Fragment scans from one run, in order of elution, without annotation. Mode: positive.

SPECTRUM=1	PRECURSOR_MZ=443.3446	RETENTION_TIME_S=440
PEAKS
(107.9665 98); (144.9087 95); (171.0051 100); (183.0976 87); (220.9354 74)
(226.9514 90); (231.0019 61); (269.1798 90); (301.1349 43); (308.8717 74)
(311.2864 66); (311.8520 59); (313.1995 77); (315.1609 54); (319.1482 66)
(341.1864 72); (356.2259 62); (397.1274 51); (410.2628 52); (438.4657 54)
(441.2372 57)
$$$$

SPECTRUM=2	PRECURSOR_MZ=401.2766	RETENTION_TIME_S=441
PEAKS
(113.0950 13); (129.0146 11); (178.1765 14); (188.1196 12); (194.9314 10)
(198.9582 11); (205.1051 16); (214.9250 9); (261.1019 9); (288.1212 9)
(294.2408 13); (299.1567 15); (299.1980 15); (303.3052 15); (324.8991 14)
(359.8951 10); (361.1837 17); (362.1602 10); (399.2335 13); (399.3062 100)
(399.3863 10); (399.6511 15)
$$$$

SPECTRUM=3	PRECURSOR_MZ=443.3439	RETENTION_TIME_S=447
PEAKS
(109.1027 64); (112.9824 54); (125.0261 98); (173.0829 98); (174.9469 39)
(231.0744 63); (235.1400 100); (236.9257 93); (317.1034 44); (359.2408 54)
(372.1998 97); (377.2196 58); (379.8643 41); (391.9841 51); (440.1465 78)
$$$$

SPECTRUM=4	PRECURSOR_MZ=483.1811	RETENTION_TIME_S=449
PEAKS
(54.9094 11); (129.9858 10); (143.9567 11); (158.9591 19); (253.0757 18)
(258.9060 14); (264.8804 10); (292.8998 19); (295.7918 11); (311.0968 14)
(325.2031 14); (341.1857 11); (347.1949 100); (349.1582 12); (403.1507 14)
(412.3576 11); (425.1595 15); (427.0761 12); (439.1160 13); (445.1378 13)
(481.2585 15); (481.3524 14)
$$$$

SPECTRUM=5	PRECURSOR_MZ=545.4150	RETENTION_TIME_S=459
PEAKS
(204.9312 55); (207.9078 65); (221.1195 58); (274.1897 98); (278.9159 51)
(279.9106 62); (280.9304 76); (307.1820 91); (309.1980 67); (328.9617 73)
(335.1997 64); (335.2325 40); (353.1684 49); (372.1128 100); (386.9580 82)
(443.2223 75); (475.3166 76); (485.3311 80); (486.2610 60); (498.8891 69)
(540.2120 42); (542.0453 51)
$$$$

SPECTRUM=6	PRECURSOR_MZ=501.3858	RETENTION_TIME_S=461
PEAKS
(107.9624 30); (157.0628 48); (158.9614 30); (188.9662 36); (202.1141 45)
(226.9549 100); (252.9998 28); (256.9053 47); (315.1750 37); (319.8953 29)
(332.0797 38); (343.1818 34); (356.8761 46); (360.2565 41); (383.2467 42)
(385.0371 32); (427.3148 34); (434.8600 45); (455.1239 39); (461.3567 42)
(476.8264 28); (495.8120 34)
$$$$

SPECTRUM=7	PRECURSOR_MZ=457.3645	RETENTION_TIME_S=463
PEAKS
(93.0772 62); (129.9862 49); (134.9960 83); (212.9397 62); (213.0065 69)
(236.9204 50); (246.9622 64); (261.1340 44); (276.9087 42); (295.1872 66)
(313.2110 67); (331.2253 100); (332.2077 23)
$$$$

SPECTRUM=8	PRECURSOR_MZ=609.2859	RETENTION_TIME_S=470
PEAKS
(185.0718 22); (197.0843 21); (221.1074 22); (230.1260 22); (288.9287 22)
(321.1393 26); (325.2647 22); (335.2504 19); (336.9236 26); (340.0080 20)
(354.2647 21); (371.1456 19); (378.9077 19); (403.1515 27); (405.9174 25)
(431.3237 24); (504.2729 20); (552.8526 22); (559.2263 38); (581.3582 19)
(591.2560 100); (592.2776 24)
$$$$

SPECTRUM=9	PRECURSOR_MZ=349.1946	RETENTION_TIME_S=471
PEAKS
(188.9167 65); (235.0880 79); (279.0844 100); (318.2064 82)
$$$$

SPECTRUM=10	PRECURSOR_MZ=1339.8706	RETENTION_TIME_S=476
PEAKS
(226.9565 7); (376.3206 9); (566.8859 11); (664.8783 7); (681.4174 100)
(681.7183 4); (681.8691 9); (682.3369 5); (682.4174 37); (682.5448 6)
(683.4185 12); (687.9996 4); (718.4554 4); (781.8132 8); (986.2221 8)
(1036.2413 9); (1090.7096 7); (1134.7429 4); (1139.4675 6); (1202.7476 4)
(1267.6880 11); (1312.7305 8)
$$$$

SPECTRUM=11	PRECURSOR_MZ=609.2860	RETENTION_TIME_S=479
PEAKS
(137.0033 39); (200.9532 90); (226.9474 57); (325.8891 33); (336.9319 70)
(347.2161 34); (347.8951 34); (459.2261 30); (516.2394 33); (531.2345 62)
(532.2340 45); (559.2316 51); (563.2683 32); (571.2144 32); (577.2349 48)
(591.2628 100); (592.2680 41); (593.2557 38); (606.2429 42); (606.3133 32)
(606.9064 36); (607.2532 65)
$$$$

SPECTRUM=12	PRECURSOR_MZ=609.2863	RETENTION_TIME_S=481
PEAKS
(200.9507 40); (404.9401 8); (442.1883 8); (459.2827 9); (464.2308 8)
(485.2301 9); (500.2280 8); (505.2576 10); (531.2391 54); (532.2408 18)
(533.2360 15); (541.2094 7); (541.2192 10); (549.2569 19); (550.2639 19)
(559.2334 43); (560.2410 19); (577.2310 12); (591.2632 100); (592.2616 39)
(593.2588 15); (607.3997 8)
$$$$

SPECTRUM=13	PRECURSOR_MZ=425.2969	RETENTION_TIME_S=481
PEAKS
(125.1311 68); (133.0468 100); (162.9413 58); (167.1034 52); (186.0833 58)
(201.0098 58); (216.1434 65); (220.9242 49); (221.1106 80); (223.1692 86)
(235.1225 62); (250.9344 55); (287.1288 55); (288.9373 49); (299.2117 65)
(301.1444 75); (301.1945 89); (309.3030 40); (331.2144 63); (345.2283 46)
(364.8123 69); (422.0089 35)
$$$$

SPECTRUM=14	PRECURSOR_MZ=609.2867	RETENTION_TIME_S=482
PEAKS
(134.9983 13); (200.9522 10); (242.9409 12); (404.9131 15); (429.1899 12)
(459.2302 12); (477.0712 11); (486.1974 11); (516.2361 17); (520.2567 11)
(531.2340 38); (533.2435 11); (550.2579 16); (559.2292 24); (577.2610 15)
(581.2479 11); (591.2592 100); (591.3336 12); (592.2526 52); (593.2482 19)
(594.2466 11); (607.2515 25)
$$$$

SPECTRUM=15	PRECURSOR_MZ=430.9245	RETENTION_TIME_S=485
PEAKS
(90.9789 12); (158.9625 95); (169.1132 17); (171.0055 14); (173.0808 12)
(183.0603 6); (190.0104 9); (211.0907 12); (226.9499 100); (227.9755 15)
(294.9408 10); (297.0432 10); (298.1556 12); (301.1390 14); (317.1428 7)
(318.1400 13); (393.2392 14); (428.2494 21); (428.3011 16); (429.1484 24)
(429.2625 38); (429.3192 38)
$$$$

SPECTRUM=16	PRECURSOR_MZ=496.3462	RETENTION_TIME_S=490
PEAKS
(113.0521 12); (123.1151 12); (158.9603 14); (222.9245 13); (225.9418 12)
(226.9473 100); (227.9746 19); (251.2045 13); (266.0668 10); (269.2741 13)
(288.9225 17); (294.9431 12); (304.9106 12); (337.8268 11); (349.2729 9)
(362.9285 14); (383.1720 9); (428.8953 9); (433.2671 10); (457.3293 9)
(494.3896 14); (494.5773 13)
$$$$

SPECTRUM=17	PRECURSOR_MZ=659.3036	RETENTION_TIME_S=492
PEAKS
(120.0934 56); (142.9343 63); (200.9475 76); (207.9993 68); (216.9308 71)
(226.9449 55); (234.8903 73); (385.1743 59); (398.9146 64); (407.2737 73)
(503.2230 64); (540.9052 54); (573.2342 82); (573.2698 95); (574.2441 85)
(598.8344 65); (601.2411 62); (629.2241 100); (629.2416 54); (638.4249 62)
(643.2615 72); (657.3655 62)
$$$$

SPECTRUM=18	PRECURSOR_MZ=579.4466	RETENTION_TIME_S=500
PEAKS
(135.0099 5); (226.9551 5); (239.2389 5); (290.1720 4); (301.2109 100)
(301.8892 11); (302.2136 21); (303.2201 10); (304.9120 5); (306.8927 5)
(342.2323 6); (362.1715 7); (363.2556 5); (374.2312 7); (381.1934 5)
(381.2206 5); (398.2875 6); (467.3579 4); (499.1649 5); (505.3512 4)
(577.3350 5); (579.4442 5)
$$$$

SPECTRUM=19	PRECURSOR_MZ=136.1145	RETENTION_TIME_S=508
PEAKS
(91.0525 10); (93.0536 12); (93.0671 15); (94.0678 15); (105.0494 16)
(106.0639 12); (107.0706 13); (108.9050 8); (120.0780 54); (121.0866 100)
(122.0973 15); (129.8334 9); (134.1002 13)
$$$$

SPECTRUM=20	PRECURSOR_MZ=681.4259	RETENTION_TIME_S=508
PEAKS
(164.1136 42); (174.0789 32); (217.1088 32); (226.9598 35); (245.1158 32)
(277.1721 33); (308.1542 43); (315.1635 37); (321.0986 32); (325.1663 36)
(343.8927 33); (353.2748 36); (373.8826 43); (437.1901 44); (527.3067 50)
(528.2921 33); (536.2197 32); (576.3278 34); (589.3326 35); (604.3821 34)
(621.3771 33); (663.4182 100)
$$$$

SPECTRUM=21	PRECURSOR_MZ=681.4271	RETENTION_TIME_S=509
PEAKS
(115.1053 88); (131.0860 95); (189.1326 78); (218.0453 100); (226.9539 72)
(234.9230 72); (267.2170 74); (301.2067 86); (311.1522 71); (321.2414 79)
(353.2600 97); (426.9065 91); (453.8583 84); (469.2719 74); (527.3133 90)
(528.3180 79); (603.3789 86); (604.3970 86); (635.2834 84); (663.4492 91)
(672.2957 76); (679.4357 76)
$$$$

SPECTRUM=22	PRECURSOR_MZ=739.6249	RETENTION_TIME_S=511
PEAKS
(155.0414 10); (175.9724 8); (226.9484 17); (264.9353 11); (288.9284 9)
(355.2797 9); (378.9261 12); (379.9069 8); (381.2927 100); (381.3590 11)
(382.2949 45); (383.2316 11); (383.2985 16); (385.2316 18); (399.9042 10)
(436.8748 9); (447.2984 8); (466.8743 10); (498.9140 9); (557.8696 10)
(560.8868 9); (604.3735 8)
$$$$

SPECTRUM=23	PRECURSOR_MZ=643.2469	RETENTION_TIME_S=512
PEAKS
(119.0839 13); (158.9684 11); (200.9524 10); (227.9700 12); (261.1408 11)
(332.2880 9); (362.9224 12); (384.8943 10); (535.2241 12); (535.2977 10)
(537.2103 10); (565.1871 20); (575.2289 9); (577.1971 12); (584.2369 10)
(618.9905 11); (625.2324 33); (626.2158 15); (627.1914 17); (627.2200 14)
(628.2197 9); (643.2386 100)
$$$$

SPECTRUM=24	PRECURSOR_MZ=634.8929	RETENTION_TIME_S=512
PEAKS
(158.9642 18); (173.0786 15); (226.9502 100); (227.9545 14); (228.9747 12)
(241.2196 13); (257.9154 14); (275.1170 13); (276.9455 11); (277.1078 14)
(277.1310 14); (277.1874 11); (278.2055 12); (294.9312 13); (320.0712 11)
(321.1581 11); (330.9072 12); (492.2620 13); (502.2429 11); (573.8836 15)
(612.1369 14); (633.3181 13)
$$$$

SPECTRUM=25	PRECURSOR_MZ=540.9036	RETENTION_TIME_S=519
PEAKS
(200.9504 100); (201.0254 14); (202.7900 5); (207.1007 5); (226.9625 17)
(266.9239 8); (268.9437 13); (272.9370 17); (283.2717 10); (294.9424 14)
(336.9340 14); (339.1515 15); (384.8598 7); (481.7828 9); (523.1650 11)
(538.4011 8); (539.2650 9)
$$$$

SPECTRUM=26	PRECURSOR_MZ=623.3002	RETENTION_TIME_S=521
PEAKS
(164.9232 21); (200.9473 71); (200.9669 25); (216.9184 36); (226.9544 28)
(227.9449 27); (268.9415 23); (280.8896 22); (336.9320 27); (488.3860 28)
(493.0195 23); (503.2983 47); (513.2274 23); (532.2390 30); (545.2550 82)
(546.2531 27); (573.2413 33); (574.2417 26); (591.2358 36); (596.2599 26)
(605.2723 100); (606.2958 47)
$$$$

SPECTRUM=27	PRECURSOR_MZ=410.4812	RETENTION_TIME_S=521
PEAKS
(149.1243 52); (160.1910 59); (186.2171 100); (187.2274 52); (195.0996 57)
(242.2970 91); (281.2433 47); (284.1142 20); (371.1487 44)
$$$$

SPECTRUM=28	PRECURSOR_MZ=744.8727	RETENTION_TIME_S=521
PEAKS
(200.9528 6); (226.9494 18); (243.9400 10); (311.9258 9); (340.9144 6)
(362.9297 6); (381.3010 7); (385.2340 100); (386.2376 15); (404.9153 8)
(405.9207 6); (406.9329 6); (410.3756 6); (415.2523 6); (430.9344 7)
(472.9070 13); (498.8921 6); (540.8885 18); (542.9152 6); (608.8771 14)
(651.8601 7); (655.6205 6)
$$$$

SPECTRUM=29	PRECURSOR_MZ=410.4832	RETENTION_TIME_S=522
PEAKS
(154.0574 60); (186.2223 97); (217.1954 62); (230.9212 33); (232.9307 100)
(242.2747 81); (276.1379 72); (408.3479 60)
$$$$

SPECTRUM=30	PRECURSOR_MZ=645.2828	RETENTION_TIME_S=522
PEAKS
(158.9598 59); (200.9678 72); (226.9556 89); (237.1137 78); (281.1644 100)
(282.1530 89); (289.1527 64); (303.1218 76); (309.1984 66); (310.9331 66)
(368.1962 92); (379.2922 78); (430.9239 80); (446.9177 59); (514.8179 58)
(514.8812 59); (584.1749 78); (586.2789 71); (613.4669 57); (614.2376 66)
(627.2770 61); (642.3299 75)
$$$$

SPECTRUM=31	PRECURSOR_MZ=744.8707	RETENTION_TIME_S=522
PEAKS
(200.9480 20); (226.9555 33); (294.9380 17); (336.9259 36); (381.2971 15)
(385.2351 100); (386.2421 29); (401.2148 17); (404.9110 39); (472.9013 23)
(540.8941 24); (541.8818 16); (541.9094 18); (542.9036 14); (608.8862 20)
(632.0213 15); (633.7487 14); (669.1406 14); (706.1973 16); (724.8080 19)
(741.2748 15); (742.9990 21)
$$$$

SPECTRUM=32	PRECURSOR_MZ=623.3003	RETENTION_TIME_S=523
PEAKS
(137.0995 14); (158.9616 16); (200.9544 12); (216.9234 14); (302.9073 14)
(404.9130 26); (476.2293 15); (500.3850 15); (504.3132 14); (514.2271 12)
(533.2280 14); (545.2622 62); (545.5041 12); (546.2592 52); (547.2468 15)
(591.2382 20); (605.2808 100); (606.2812 47); (607.2853 25); (620.4046 27)
(621.2609 14); (621.4100 15)
$$$$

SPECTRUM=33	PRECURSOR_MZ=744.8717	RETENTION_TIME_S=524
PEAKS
(158.9624 14); (159.9728 15); (200.9531 33); (216.9288 13); (226.9487 27)
(336.9323 16); (338.9274 12); (362.9302 32); (379.2538 12); (385.2372 100)
(386.2374 29); (404.9163 34); (406.9420 12); (430.9070 12); (438.9515 13)
(472.1425 12); (472.9130 26); (473.9073 25); (498.8992 13); (540.9001 24)
(661.3439 14); (741.4544 12)
$$$$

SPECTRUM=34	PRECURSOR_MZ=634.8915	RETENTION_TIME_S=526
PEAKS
(144.9320 9); (158.9620 20); (200.9548 9); (219.1072 11); (226.9481 100)
(227.9538 20); (294.9494 11); (306.9183 8); (329.2410 11); (357.2130 8)
(362.9246 20); (362.9571 8); (370.2926 13); (381.2994 8); (390.1958 11)
(430.9203 11); (439.2185 10); (519.3328 8); (533.3471 7); (595.1111 14)
(598.9285 7); (632.9820 10)
$$$$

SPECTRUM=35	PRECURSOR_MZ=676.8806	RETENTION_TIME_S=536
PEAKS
(200.9486 100); (201.9435 19); (249.1577 16); (265.9607 14); (271.9778 15)
(310.9200 14); (313.2898 14); (336.9203 56); (348.3317 18); (349.2795 17)
(404.9047 20); (413.2577 14); (446.8957 21); (473.9042 16); (587.2681 24)
(588.2924 26); (589.2269 14); (614.2360 17); (615.2673 24); (642.9099 17)
(643.2531 22); (675.2763 47)
$$$$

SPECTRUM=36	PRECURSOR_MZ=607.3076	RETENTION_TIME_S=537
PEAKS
(132.9864 12); (158.9620 12); (200.9521 100); (201.9636 11); (226.9477 17)
(310.9275 13); (336.9288 19); (338.0863 11); (338.9248 10); (362.9160 10)
(403.2736 10); (438.7188 10); (443.9115 11); (447.3734 11); (477.3164 10)
(505.2169 14); (539.4045 10); (547.2737 38); (548.2784 13); (549.2715 10)
(605.2673 47); (605.3759 11)
$$$$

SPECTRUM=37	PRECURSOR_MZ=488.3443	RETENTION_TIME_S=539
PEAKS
(129.9856 45); (158.9629 75); (184.8844 49); (200.9504 62); (216.9236 100)
(242.9212 51); (284.8825 60); (289.1613 44); (306.9191 44); (355.1818 53)
(404.2377 36); (423.1239 43); (449.3376 45); (454.0792 69); (465.2198 39)
(469.3541 47); (485.1886 43); (485.2289 38); (485.2763 55); (485.3113 54)
(485.3552 48); (486.4958 70)
$$$$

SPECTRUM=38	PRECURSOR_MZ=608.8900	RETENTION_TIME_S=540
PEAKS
(158.9662 11); (200.9484 100); (217.1176 12); (226.9530 20); (263.1948 12)
(268.9407 14); (293.1340 10); (307.1245 17); (315.1776 10); (329.2378 16)
(336.9276 35); (338.9283 12); (366.8734 12); (401.1978 11); (482.2203 9)
(547.2861 10); (548.2700 12); (561.8004 12); (581.3122 14); (591.2584 11)
(606.2889 11); (607.2869 60)
$$$$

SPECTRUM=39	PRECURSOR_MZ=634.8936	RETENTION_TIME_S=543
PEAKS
(107.9710 7); (158.9632 13); (179.0742 5); (206.1667 6); (226.9515 100)
(275.8995 6); (277.1405 5); (294.8624 5); (294.9382 7); (329.2506 6)
(335.1852 5); (338.2821 6); (339.1685 7); (362.9400 6); (362.9459 11)
(381.2050 6); (381.2711 6); (448.2560 5); (588.7770 6); (605.2616 5)
(631.4202 5); (633.1479 8)
$$$$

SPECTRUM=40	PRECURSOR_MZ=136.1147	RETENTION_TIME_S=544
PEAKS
(94.0653 14); (106.0672 36); (107.0779 12); (119.0668 14); (120.0801 72)
(121.0883 100); (122.0856 45); (122.8579 5); (123.0676 10); (134.0954 31)
$$$$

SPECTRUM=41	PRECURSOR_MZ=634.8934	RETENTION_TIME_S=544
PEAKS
(90.9776 9); (158.9662 17); (160.9664 7); (226.9520 100); (227.9648 15)
(228.9574 7); (294.9436 13); (295.9413 7); (329.2376 7); (340.2925 6)
(362.8476 6); (362.9233 5); (364.9509 6); (365.0612 6); (374.9262 5)
(407.8949 5); (423.1974 6); (545.2543 7); (569.4077 6); (610.3870 9)
(619.1459 5); (633.1646 5)
$$$$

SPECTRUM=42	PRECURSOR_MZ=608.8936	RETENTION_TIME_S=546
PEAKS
(158.9574 17); (173.0813 22); (200.9522 69); (226.9424 14); (249.1097 16)
(265.9712 19); (269.9327 16); (270.9669 14); (294.9485 27); (309.1987 19)
(336.9275 100); (337.9315 18); (393.3508 15); (402.9370 21); (404.9146 64)
(430.9328 17); (439.1266 19); (472.8930 23); (475.1701 19); (590.8808 16)
(606.3994 22); (607.2950 92)
$$$$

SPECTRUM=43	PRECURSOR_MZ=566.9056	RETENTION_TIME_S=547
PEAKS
(90.9754 10); (158.9659 32); (174.9397 11); (198.9712 8); (216.9199 9)
(226.9517 100); (227.9499 10); (228.0028 10); (228.9504 8); (236.1523 8)
(251.1364 10); (294.9453 12); (310.0772 9); (346.8761 8); (393.2042 8)
(430.9217 10); (434.8989 8); (435.0317 8); (495.2112 8); (533.3651 8)
(550.5817 11); (565.3191 8)
$$$$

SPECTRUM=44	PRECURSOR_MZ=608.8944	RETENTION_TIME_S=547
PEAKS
(158.9700 11); (173.1281 8); (200.9512 100); (203.0099 11); (226.9521 9)
(268.9555 9); (288.0267 7); (294.9412 15); (333.2461 14); (336.9214 8)
(337.9274 7); (385.2728 7); (403.2081 8); (446.9048 9); (468.2535 8)
(543.3439 8); (547.2617 7); (547.2933 11); (548.2555 10); (587.3344 8)
(606.4133 10); (607.2880 28)
$$$$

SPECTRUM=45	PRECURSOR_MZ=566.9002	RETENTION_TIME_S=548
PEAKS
(121.1053 7); (149.1293 9); (158.9632 46); (159.9670 8); (198.9577 7)
(210.0421 7); (210.1258 8); (226.9513 100); (227.9541 14); (228.9468 7)
(288.9319 4); (293.1658 8); (294.9405 7); (305.2242 7); (316.1937 5)
(321.1426 5); (336.1070 5); (362.9211 5); (436.2934 7); (489.4471 5)
(496.3265 8); (565.3792 7)
$$$$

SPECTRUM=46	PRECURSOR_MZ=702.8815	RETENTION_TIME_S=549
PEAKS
(158.9626 9); (200.9502 8); (226.9510 100); (227.9588 9); (294.8653 7)
(294.9376 23); (297.7086 6); (362.9299 26); (381.3325 9); (385.2054 7)
(393.2928 6); (424.8872 6); (430.8358 6); (430.9179 6); (434.8480 10)
(531.1368 6); (540.8680 6); (568.4877 6); (581.2233 7); (588.4185 6)
(639.1893 7); (673.8262 6)
$$$$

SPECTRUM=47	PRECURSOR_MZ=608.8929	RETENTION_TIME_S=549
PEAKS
(121.0987 7); (132.9869 8); (135.0004 6); (158.9580 13); (164.9183 6)
(173.0832 7); (200.9536 100); (222.0879 6); (226.9514 20); (265.9614 8)
(268.9417 10); (285.2058 8); (294.9366 6); (310.2061 7); (336.9320 16)
(366.8939 6); (375.9187 6); (388.2970 6); (446.9373 6); (529.2213 6)
(539.2955 7); (606.5979 6)
$$$$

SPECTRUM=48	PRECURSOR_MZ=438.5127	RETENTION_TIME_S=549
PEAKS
(128.9533 68); (174.9498 70); (191.0320 95); (193.0481 73); (197.1149 92)
(203.1823 57); (301.2008 100); (320.8823 70); (351.1174 65); (357.1998 71)
(357.2261 40); (404.7831 54); (433.4049 65); (435.7449 70); (436.2311 54)
$$$$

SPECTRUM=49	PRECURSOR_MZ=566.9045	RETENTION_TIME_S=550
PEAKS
(90.9748 8); (109.0963 7); (123.1150 7); (158.9637 53); (160.8917 8)
(176.9742 9); (197.0808 10); (201.1641 8); (211.0841 12); (211.1448 9)
(213.1101 8); (216.1775 8); (226.9484 100); (238.9515 7); (257.1863 10)
(267.0546 9); (281.2995 7); (290.8897 10); (294.9362 10); (359.0480 9)
(360.0896 7); (565.3729 7)
$$$$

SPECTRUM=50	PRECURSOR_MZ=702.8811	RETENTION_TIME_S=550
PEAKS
(158.9630 15); (226.9497 100); (227.9577 8); (228.9643 9); (271.1027 7)
(294.9391 20); (303.1927 7); (336.9275 12); (362.9244 20); (362.9688 9)
(430.2812 7); (430.9041 7); (431.9052 8); (437.3612 8); (497.9537 9)
(522.8431 7); (526.4900 7); (566.8882 7); (569.2694 7); (577.7531 7)
(665.3734 7); (700.6085 8)
$$$$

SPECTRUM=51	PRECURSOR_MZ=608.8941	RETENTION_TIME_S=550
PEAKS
(129.9833 12); (158.9613 10); (175.1547 12); (200.9525 100); (202.9585 12)
(226.9512 34); (235.1794 12); (249.9065 12); (265.9694 12); (281.1660 10)
(307.2294 9); (320.8565 8); (330.2537 11); (336.9285 35); (338.9434 10)
(359.2555 12); (389.3441 11); (404.8981 9); (446.9150 9); (484.1326 12)
(501.4461 12); (543.8050 11)
$$$$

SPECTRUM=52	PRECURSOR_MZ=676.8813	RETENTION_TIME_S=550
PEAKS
(158.9652 23); (200.9510 100); (226.9480 49); (265.9660 14); (268.9464 22)
(270.9454 14); (270.9749 12); (273.1119 11); (294.9419 11); (336.9240 55)
(337.9219 11); (340.1389 10); (362.9201 10); (401.0986 11); (404.9079 15)
(408.2771 12); (498.1714 10); (556.1686 13); (616.2564 14); (640.4208 13)
(644.2579 11); (675.2826 20)
$$$$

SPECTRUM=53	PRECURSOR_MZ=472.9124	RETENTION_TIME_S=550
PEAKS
(105.0763 17); (129.9878 16); (135.0000 17); (135.0490 18); (158.9608 9)
(174.9467 15); (175.9537 13); (197.9727 12); (200.9519 100); (200.9892 17)
(201.9553 14); (226.9524 14); (264.9221 10); (269.9439 11); (292.2559 14)
(349.2617 16); (360.3200 10); (362.7874 10); (433.1841 8); (471.3255 14)
(471.3408 11); (471.3542 18)
$$$$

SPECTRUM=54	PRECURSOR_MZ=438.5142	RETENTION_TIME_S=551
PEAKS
(156.9451 84); (159.1519 49); (173.0747 59); (174.9439 62); (176.9687 49)
(200.9551 100); (203.1022 69); (254.9051 43); (324.8828 57); (372.1759 62)
(379.6617 38); (381.7276 38)
$$$$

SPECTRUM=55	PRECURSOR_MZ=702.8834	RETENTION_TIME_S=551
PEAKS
(158.9588 12); (226.9498 100); (294.9358 22); (295.9656 8); (305.1605 8)
(360.3185 15); (361.3179 15); (362.3224 25); (362.9247 39); (362.9955 8)
(363.3179 14); (363.9233 9); (364.3094 9); (365.2742 8); (366.1267 9)
(366.2524 9); (429.2946 10); (430.9121 13); (438.5061 8); (461.2057 8)
(563.5235 9); (579.8113 8)
$$$$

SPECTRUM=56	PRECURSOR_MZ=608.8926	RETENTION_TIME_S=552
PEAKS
(200.9515 100); (201.9520 12); (226.9487 16); (243.9425 9); (249.1517 11)
(253.1320 9); (268.9440 13); (269.2117 12); (269.9894 8); (270.9910 9)
(271.9781 11); (273.1313 10); (310.9239 11); (313.1669 10); (336.9279 24)
(337.9288 7); (357.2210 9); (378.9146 13); (404.9218 8); (408.8962 10)
(533.1824 10); (542.3157 9)
$$$$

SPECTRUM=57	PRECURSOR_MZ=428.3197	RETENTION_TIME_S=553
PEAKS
(90.9760 19); (109.0979 41); (149.1333 17); (158.9625 100); (159.0512 8)
(189.0008 11); (194.9208 18); (217.0996 19); (217.9479 20); (226.9486 44)
(259.2796 12); (283.3138 18); (301.1438 12); (311.2919 13); (312.2970 17)
(341.2068 8); (354.3298 15); (425.2212 10); (426.1492 9)
$$$$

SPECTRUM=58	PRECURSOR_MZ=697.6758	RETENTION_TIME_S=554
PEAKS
(135.0071 3); (158.9598 2); (200.9500 3); (224.0971 3); (226.9508 12)
(329.2495 3); (353.9135 2); (360.2639 2); (360.3232 100); (360.4117 3)
(360.8665 3); (361.3260 29); (362.3315 11); (362.4279 3); (364.8277 3)
(379.9151 4); (393.3031 5); (404.9108 3); (413.2390 3); (422.9280 2)
(441.0155 2); (457.2661 3)
$$$$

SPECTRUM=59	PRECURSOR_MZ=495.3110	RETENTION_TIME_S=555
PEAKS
(157.0827 24); (158.9625 100); (159.8360 11); (159.9668 23); (161.2077 19)
(172.9573 19); (220.9294 29); (226.9499 33); (244.7706 7); (291.1108 19)
(301.2211 15); (332.1267 20); (337.1691 25); (362.9396 16); (387.1643 16)
(393.3053 21); (429.2957 24); (458.8634 8); (491.1475 9); (493.2215 25)
$$$$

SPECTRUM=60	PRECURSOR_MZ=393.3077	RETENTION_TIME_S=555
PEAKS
(130.9684 12); (149.0227 100); (150.0266 16); (150.1279 8); (158.0252 15)
(167.0393 7); (189.0491 10); (223.1457 11); (226.9554 12); (263.1709 8)
(273.1793 12); (281.1812 27); (282.1731 13); (291.1971 11); (331.1968 13)
(373.2083 9); (391.2298 10); (391.2613 9)
$$$$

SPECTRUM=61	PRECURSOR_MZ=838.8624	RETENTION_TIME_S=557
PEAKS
(158.9628 25); (217.1078 24); (218.1198 15); (226.9516 38); (329.2395 11)
(349.1589 12); (362.9247 34); (365.9343 16); (420.3381 13); (430.9130 100)
(456.8459 12); (472.9025 14); (498.8991 54); (501.3901 14); (502.8886 16)
(540.8687 11); (566.8906 27); (570.9728 13); (574.5451 14); (614.8318 12)
(734.8553 13); (835.5818 21)
$$$$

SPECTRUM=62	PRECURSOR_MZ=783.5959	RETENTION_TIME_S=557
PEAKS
(158.9632 30); (177.1073 23); (184.0710 15); (216.8958 19); (226.9512 18)
(239.9595 18); (259.9131 20); (281.1671 19); (301.1355 18); (311.9334 18)
(336.9247 18); (375.9590 16); (381.2963 20); (393.2966 100); (394.2983 19)
(411.2115 16); (413.2602 23); (414.2570 22); (418.3818 18); (424.3176 17)
(459.3122 29); (514.8878 22)
$$$$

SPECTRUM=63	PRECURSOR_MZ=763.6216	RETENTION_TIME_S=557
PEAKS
(158.9588 15); (197.9766 14); (200.9487 12); (216.9222 12); (217.9406 15)
(226.9518 16); (276.9416 13); (285.9393 14); (288.9254 13); (294.9510 14)
(299.0634 14); (336.9281 14); (393.2911 100); (394.0367 13); (394.2965 15)
(404.9124 25); (421.9089 13); (447.8976 18); (502.8707 12); (573.4579 13)
(600.8235 15); (702.4774 12)
$$$$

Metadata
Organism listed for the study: Scleractinia
Acquired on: maXis
Study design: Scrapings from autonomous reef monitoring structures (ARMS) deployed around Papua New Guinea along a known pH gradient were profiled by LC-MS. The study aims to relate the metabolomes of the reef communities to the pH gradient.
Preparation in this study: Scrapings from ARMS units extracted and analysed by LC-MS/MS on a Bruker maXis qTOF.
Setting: coral reef with pH gradient, Papua New Guinea
Method: maXis qTOF LC-MS
Material: ARMS unit scrapings
Study: Papua New Guinea pH gradient ARMS
